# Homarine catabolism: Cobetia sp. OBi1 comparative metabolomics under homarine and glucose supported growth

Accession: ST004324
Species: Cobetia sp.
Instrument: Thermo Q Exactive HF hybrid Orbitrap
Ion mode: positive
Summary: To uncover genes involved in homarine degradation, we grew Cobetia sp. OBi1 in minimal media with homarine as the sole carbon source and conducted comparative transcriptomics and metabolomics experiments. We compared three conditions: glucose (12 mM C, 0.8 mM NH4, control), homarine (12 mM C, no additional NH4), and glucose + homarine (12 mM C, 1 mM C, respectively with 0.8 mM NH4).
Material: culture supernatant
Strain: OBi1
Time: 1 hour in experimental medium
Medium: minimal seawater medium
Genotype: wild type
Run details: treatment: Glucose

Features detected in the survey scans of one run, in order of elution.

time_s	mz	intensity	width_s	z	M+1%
188	282.031	1.9e4	6	-	-
188	165.103	1.8e4	7	-	-
189	124.076	8.4e4	40	-	-
189	79.042	3.0e4	11	-	-
189	170.027	2.7e4	64	-	-
189	429.017	2.4e4	13	-	-
190	273.254	3.4e4	36	-	-
190	493.329	3.0e4	26	-	-
190	139.018	2.9e4	46	-	-
191	105.045	7.0e4	27	-	-
191	243.207	2.6e4	9	-	-
191	155.118	2.6e4	43	-	-
191	190.070	2.4e4	29	-	-
191	188.046	2.1e4	13	-	-
192	114.111	5.7e4	139	-	-
192	310.045	3.9e4	104	-	-
192	359.966	2.7e4	31	-	-
192	121.051	2.6e4	32	-	-
192	201.066	2.5e4	8	-	-
192	164.971	2.5e4	10	-	-
192	217.089	2.1e4	7	-	-
193	215.045	8.8e4	63	-	-
193	238.062	3.0e4	32	-	-
193	384.404	3.0e4	19	-	-
193	149.060	2.1e4	10	-	-
193	114.055	2.1e4	17	-	-
194	186.197	2.9e4	63	-	-
194	332.186	2.8e4	9	-	-
194	244.191	2.7e4	60	-	-
194	172.040	2.7e4	14	-	-
194	68.050	2.5e4	10	-	-
194	173.955	2.1e4	9	-	-
194	406.057	1.9e4	6	-	-
195	209.103	2.8e4	16	-	-
195	204.124	2.7e4	18	-	-
196	112.088	8.1e4	7	-	-
196	122.072	5.1e4	122	-	-
196	109.102	2.8e4	22	-	-
196	230.093	2.7e4	48	-	-
196	216.124	2.3e4	11	-	-
